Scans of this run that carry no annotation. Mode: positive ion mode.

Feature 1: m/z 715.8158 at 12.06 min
[715.8156, 100] [712.8149, 3] [700.8112, 4] [700.4728, 3] [700.1498, 4] [603.4287, 3] [525.3412, 3] [503.3156, 3] [495.8042, 3] [467.2960, 3] [466.7961, 3] [466.3008, 3] [438.2849, 4] [437.7833, 3] [437.2729, 4] [408.2536, 4] [387.2395, 3] [379.2383, 4] [337.0984, 4] [226.9471, 3] [218.9200, 5] [158.9624, 4]

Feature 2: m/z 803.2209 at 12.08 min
[803.2189, 100] [784.2083, 4] [783.8801, 5] [783.5395, 4] [707.1536, 1] [706.8138, 3] [706.4838, 8] [706.1561, 4] [554.3745, 1] [226.9516, 5] [216.9196, 1]

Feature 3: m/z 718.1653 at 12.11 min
[716.4810, 31] [716.1540, 72] [715.8149, 100] [715.4824, 92] [661.4444, 6] [621.4171, 6] [524.3506, 6] [496.3254, 8] [495.3234, 10] [467.3100, 10] [466.3011, 9] [437.2815, 8] [410.2731, 7] [409.2685, 7] [408.2615, 9] [380.2411, 6] [379.2346, 8] [351.2201, 6] [226.9536, 11] [216.9198, 11] [129.9853, 6] [115.0718, 6]

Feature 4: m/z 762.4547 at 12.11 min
[707.8295, 6] [707.4791, 15] [707.1520, 33] [706.8182, 80] [706.7491, 3] [706.4848, 100] [706.1472, 83] [337.1030, 5] [226.9467, 6] [216.9169, 7] [158.9626, 3] [129.9830, 3]

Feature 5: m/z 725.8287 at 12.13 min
[725.8303, 100] [724.3026, 1] [707.8284, 2] [707.4857, 4] [707.1549, 13] [706.8182, 26] [706.4827, 37] [706.1492, 44] [445.2752, 1] [226.9478, 2] [216.9226, 1] [129.9867, 1]

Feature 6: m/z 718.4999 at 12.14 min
[716.8206, 15] [716.4855, 29] [716.1475, 78] [715.8149, 100] [715.4769, 78] [641.4393, 8] [582.3799, 8] [525.3366, 8] [496.3217, 8] [467.8168, 8] [467.3082, 8] [466.3000, 16] [447.2962, 18] [445.2725, 19] [438.2847, 10] [437.2776, 10] [409.2607, 11] [389.2448, 9] [380.2500, 9] [226.9563, 14] [216.9220, 9] [206.8962, 9]

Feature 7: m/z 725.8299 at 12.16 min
[725.8310, 100] [707.8178, 1] [707.4846, 2] [707.1510, 6] [706.9338, 1] [706.8170, 20] [706.4831, 33] [706.1495, 30] [389.2560, 1] [226.9505, 2] [218.9172, 1] [216.9210, 3] [158.9614, 1] [90.9758, 1] [80.9457, 1]

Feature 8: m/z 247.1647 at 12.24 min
[189.1091, 2] [165.1112, 11] [149.0887, 2] [148.0847, 22] [125.0872, 8] [124.0847, 100] [107.0582, 9] [83.0589, 3]

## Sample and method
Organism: Homo sapiens
MS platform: maXis
This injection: treatment: after probiotic supplement; material: rectal swab; clinical group: pregnant; method: C18 RP-UHPLC, positive, Bruker maXis Impact
Title: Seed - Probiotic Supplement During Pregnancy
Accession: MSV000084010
